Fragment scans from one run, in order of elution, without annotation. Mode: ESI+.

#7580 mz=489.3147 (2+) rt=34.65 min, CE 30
strong (>30%): 89.0606 133.0863 177.1123
medium (5-30%): 73.0292 80.0554 87.0447 91.5923 102.0685 107.0713 124.0812 134.0895 142.2104 146.0940 149.1175 155.1002 221.1394 294.2784 327.2551 596.3434 685.3322 762.4255
weak (<5%): 70.4318 73.0655 83.1964 95.2105 113.0603 168.4429 310.0357 634.5564

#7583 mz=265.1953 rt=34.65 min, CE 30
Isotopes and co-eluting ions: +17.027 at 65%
strong (>30%): 84.9605 97.0083 127.0732 139.0729 163.0282
medium (5-30%): 78.9978 87.0445 102.9709 112.8963 139.0555 145.0172 149.0236 181.0390 205.0748 225.1029
weak (<5%): 59.0501 86.0140 90.9775 101.0605 110.0207 128.0565 181.1021 223.0849

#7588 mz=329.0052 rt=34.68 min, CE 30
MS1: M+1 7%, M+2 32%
strong (>30%): 98.9848
medium (5-30%): 159.0424 174.9926 184.9700
weak (<5%): 172.9444 227.0166 288.8424

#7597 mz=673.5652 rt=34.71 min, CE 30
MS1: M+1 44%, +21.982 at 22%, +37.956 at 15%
strong (>30%): 236.2381 264.2692 530.5306 531.5323 548.5412
medium (5-30%): 55.0553 57.0709 69.0708 139.1324 178.8551 218.0650 308.2960 336.3270 347.3155 388.2491 468.1776 549.5445

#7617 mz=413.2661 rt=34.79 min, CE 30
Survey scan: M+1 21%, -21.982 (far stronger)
strong (>30%): 226.9676 251.0041 269.0141 311.0617
medium (5-30%): 147.9022 151.9494 154.0481 179.0069 235.2649 413.2642

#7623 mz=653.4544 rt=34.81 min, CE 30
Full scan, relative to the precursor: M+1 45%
strong (>30%): 54.9371 65.0745 89.0600 94.9424 232.8735 270.9464 434.6804 511.1538

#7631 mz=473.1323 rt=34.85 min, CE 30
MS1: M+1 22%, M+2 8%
strong (>30%): 66.1230 91.5917 116.2082 129.3795 134.0190 241.4306
medium (5-30%): 54.8477

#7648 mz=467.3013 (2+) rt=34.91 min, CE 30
strong (>30%): 89.0606 133.0865
medium (5-30%): 73.0290 80.0555 87.0447 91.5893 91.5956 102.0682 124.0815 149.1176 155.0996 177.1125 221.1395
weak (<5%): 82.9441 107.0712 108.9273 113.0614 131.0703 161.5012 164.1037 283.1759 340.6761

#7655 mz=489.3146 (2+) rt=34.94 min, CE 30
strong (>30%): 89.0607 133.0864
medium (5-30%): 73.0292 80.0554 87.0447 90.0641 91.5948 102.0684 107.0714 124.0810 131.0708 149.1183 177.1132 923.4211
weak (<5%): 74.0401 79.1494 91.4984 102.5705 144.3755 144.8704 146.0941 146.5603 194.4531 221.1391 226.1229 437.8687

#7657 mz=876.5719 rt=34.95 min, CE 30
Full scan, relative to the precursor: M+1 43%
strong (>30%): 86.0974 146.9823 625.5182
medium (5-30%): 95.0862 101.1069 135.1161 191.1304 451.1604 504.3451 526.5699 551.5901 603.5350 626.5211 749.5049 750.5051

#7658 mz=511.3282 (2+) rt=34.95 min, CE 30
strong (>30%): 89.0606 133.0865
medium (5-30%): 73.0294 80.0553 87.0450 91.5948 102.0683 104.7246 109.7022 116.2250 117.0913 138.0601 150.6202 177.1128 243.1710 298.2673 508.7503

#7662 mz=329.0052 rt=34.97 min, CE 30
strong (>30%): 98.9849
medium (5-30%): 159.0423 174.9927 176.9905 184.9700
weak (<5%): 227.0176

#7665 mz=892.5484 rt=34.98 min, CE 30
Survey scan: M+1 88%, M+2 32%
strong (>30%): 86.0974 146.9821 162.9564 625.5184
medium (5-30%): 97.1017 184.0737 414.4595 439.7569 442.2142 504.3452 505.1784 603.5389 604.5365 626.5186 749.5170 765.4810 808.5825 824.5407

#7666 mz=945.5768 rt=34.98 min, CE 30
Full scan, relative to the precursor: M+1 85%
strong (>30%): 86.0974 146.9818 301.0018 504.3470
medium (5-30%): 69.0707 76.0035 80.0665 81.0708 104.1078 143.0250 162.9561 163.0160 172.8545 184.0740 343.0480 445.2731 505.0798 505.3513 519.2366 603.5364 625.5164 626.5264 749.3118 771.1075

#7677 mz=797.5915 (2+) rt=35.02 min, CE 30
strong (>30%): 184.0738
medium (5-30%): 146.9821 185.0776 504.3461 603.5366 625.5182 626.5248 749.5114 750.5101 808.5825 809.5861
weak (<5%): 125.0004 162.9559 505.3513 604.5405 739.4725 786.6045

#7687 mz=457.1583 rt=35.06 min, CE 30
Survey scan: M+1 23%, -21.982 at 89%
strong (>30%): 457.1595
medium (5-30%): 90.9773 101.9430 449.0972
weak (<5%): 63.9272 66.0009 128.1574 451.1677

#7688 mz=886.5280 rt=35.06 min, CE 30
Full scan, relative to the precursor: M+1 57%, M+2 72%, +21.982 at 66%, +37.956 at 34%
strong (>30%): 86.0975 504.3449
medium (5-30%): 92.0678 162.9566 163.0162 184.0746 233.9843 283.9984 318.1890 504.2822 505.3507 619.2618 639.6222

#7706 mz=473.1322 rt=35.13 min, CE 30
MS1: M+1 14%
strong (>30%): 105.8754 207.1019 343.0764 415.8382

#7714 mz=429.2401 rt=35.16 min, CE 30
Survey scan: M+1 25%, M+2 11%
strong (>30%): 110.9326 246.2711 335.3853 350.8449 413.7477 422.6536

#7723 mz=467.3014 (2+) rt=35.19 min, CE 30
strong (>30%): 89.0606 133.0865
medium (5-30%): 73.0292 80.0555 87.0452 91.5889 91.5951 102.0681 124.0813 149.1177 155.0997 177.1126 221.1392
weak (<5%): 72.9152 73.0658 75.3884 77.7887 83.0174 84.0680 94.0529 113.0738 117.0919 134.0898 136.3218 156.8425 199.1266 228.2396 328.2264 345.4208 571.7675 668.6462

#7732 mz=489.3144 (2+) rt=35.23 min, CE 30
strong (>30%): 89.0606 133.0864 207.1015
medium (5-30%): 73.0291 80.0551 87.0448 91.5903 91.5966 102.0682 124.0812 134.0894 149.1175 155.1000 177.1124 221.1390 382.3782
weak (<5%): 80.0679 88.4724 88.5648 106.4233 107.0708 328.2592

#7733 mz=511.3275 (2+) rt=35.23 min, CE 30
strong (>30%): 89.0606 91.5917 133.0863
medium (5-30%): 72.5109 72.9940 73.0293 75.8985 80.0552 87.0451 118.8631 118.9525 124.0807 149.1172 177.1127 212.4176 223.8157 229.7084 230.9218 262.4421 358.8448 514.2348 532.2904 571.5554

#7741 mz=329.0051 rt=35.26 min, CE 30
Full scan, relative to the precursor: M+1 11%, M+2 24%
strong (>30%): 98.9848
medium (5-30%): 159.0421 174.9925 184.9699
weak (<5%): 90.9775 176.9902 227.0167

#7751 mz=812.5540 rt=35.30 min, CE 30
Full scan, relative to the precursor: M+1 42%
strong (>30%): 86.0974 162.9563 184.0738 207.9983
medium (5-30%): 57.0174 69.0707 115.9660 120.9665

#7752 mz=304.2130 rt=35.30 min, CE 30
strong (>30%): 69.0707 111.1175
medium (5-30%): 112.1208 199.1696
weak (<5%): 71.0500

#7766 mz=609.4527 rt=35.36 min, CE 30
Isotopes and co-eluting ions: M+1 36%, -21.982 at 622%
strong (>30%): 285.0094 341.2128 355.0703
medium (5-30%): 73.0475 89.0605 91.0582 120.9315 133.0866 167.0556 239.0955 291.2314 299.0626 342.2168 418.9916 609.4543

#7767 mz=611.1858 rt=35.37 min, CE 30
strong (>30%): 73.0474 91.0583 167.0559 239.0952 285.0110 299.0626 355.0710 356.0698 357.0696
medium (5-30%): 87.0885 90.9506 141.1521 240.0965 286.0102 287.0081 300.0633 341.2122 342.2160 352.4057

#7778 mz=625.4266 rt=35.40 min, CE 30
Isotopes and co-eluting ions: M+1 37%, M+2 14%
strong (>30%): 91.5914
medium (5-30%): 58.3422 64.3367 64.4749 89.9588 117.6869 125.7682 163.7103 292.5270

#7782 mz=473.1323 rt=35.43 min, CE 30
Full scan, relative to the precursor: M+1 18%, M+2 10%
strong (>30%): 91.5906 91.5968
medium (5-30%): 65.3477 69.7468 72.3135 77.6334 119.5070 119.5379 141.1937 330.9286 430.8719 451.5313 465.5923

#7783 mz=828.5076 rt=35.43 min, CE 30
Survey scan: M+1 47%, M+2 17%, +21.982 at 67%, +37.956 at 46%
strong (>30%): 475.2142
medium (5-30%): 79.0257 91.9214 136.9988 149.9633 197.9846 223.9718 321.2108 339.2209 339.2911 444.2201 457.2062 476.2123 477.2347 517.2599 754.7191 782.5043 811.0038

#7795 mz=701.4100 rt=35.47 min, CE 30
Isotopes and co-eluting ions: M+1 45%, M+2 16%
strong (>30%): 701.4117
weak (<5%): 132.8471 138.1820 188.1295 332.7702 355.4143

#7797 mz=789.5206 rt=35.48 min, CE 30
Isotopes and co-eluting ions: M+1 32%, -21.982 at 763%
strong (>30%): 184.0739
medium (5-30%): 81.0708 83.0863 86.0972 95.0861 127.0732 167.9805 185.0777 185.9909 186.0779 327.2274 441.2375 442.2416 506.2638 507.2656 605.5544 789.5232
weak (<5%): 57.0709 60.0547 66.0498 67.0552 69.0706 71.0863 85.9306 97.1018 109.1021 111.1176 121.1018 124.9384 125.0009 265.2564 328.2326 463.2205 493.4248 523.1205 746.4934

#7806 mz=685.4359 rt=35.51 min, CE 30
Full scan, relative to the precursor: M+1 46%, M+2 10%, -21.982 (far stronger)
strong (>30%): 685.4372
weak (<5%): 65.0662 65.9642 87.8982 91.0581 95.1138 111.8840 196.1378 402.3149 500.4726 523.4742 555.3392

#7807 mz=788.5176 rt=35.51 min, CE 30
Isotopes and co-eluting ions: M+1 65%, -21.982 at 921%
strong (>30%): 184.0740
medium (5-30%): 86.0974 167.9804 185.0777 441.2391 506.2635 788.5206
weak (<5%): 125.0003 127.0733 185.9905 186.0784 327.2271 463.2193

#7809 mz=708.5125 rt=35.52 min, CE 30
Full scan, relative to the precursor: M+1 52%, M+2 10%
strong (>30%): 495.2670 496.2717 551.3307 607.3939
medium (5-30%): 205.9495 225.0407 288.1508 368.0354 383.1441 439.2003 440.2072 552.3343 608.3917 663.4592 674.2523
weak (<5%): 105.8652

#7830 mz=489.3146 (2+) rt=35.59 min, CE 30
strong (>30%): 89.0606 133.0865 177.1130
medium (5-30%): 73.0294 80.0553 87.0449 90.0641 91.5903 91.5963 124.0813 134.0892 176.7589 221.1396 327.2556 838.4703
weak (<5%): 82.7275 102.0679 102.3473 103.4509 107.0712 149.1167 359.0330 437.2808 752.0984 798.0464

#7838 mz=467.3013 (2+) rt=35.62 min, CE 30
strong (>30%): 89.0606 133.0863 177.1125
medium (5-30%): 73.0292 80.0555 87.0448 91.5890 91.5954 102.0681 124.0811 131.0705 149.1176 155.0998 199.1255 221.1387
weak (<5%): 73.0658 75.7904 89.7239 90.0634 105.2801 107.0711 114.3977 168.1080 174.2552 175.0985 195.7787 283.1775 430.1659 431.6625 588.6314 661.8088 853.6703 869.7805

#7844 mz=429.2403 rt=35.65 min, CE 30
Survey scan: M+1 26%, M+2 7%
strong (>30%): 75.9081 79.9807 85.1133 90.9776 118.8601 123.0639 183.8951 297.1513 327.0778

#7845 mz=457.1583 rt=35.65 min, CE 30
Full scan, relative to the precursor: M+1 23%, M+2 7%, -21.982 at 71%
strong (>30%): 457.1589
medium (5-30%): 91.5940 122.9255
weak (<5%): 61.4393 70.7074 86.6605

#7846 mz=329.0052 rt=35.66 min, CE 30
strong (>30%): 98.9848
medium (5-30%): 159.0425 174.9926 184.9700
weak (<5%): 90.9776 96.9551 116.9955 176.9898 202.9655 227.0174 244.9822 251.0458 299.1140

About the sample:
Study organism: Reticulitermes speratus
Acquired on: Q Exactive
Sample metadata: organism: Reticulitermes speratus; tissue: Primary king midgut content; sex: male; isolate: PKMC_MT548
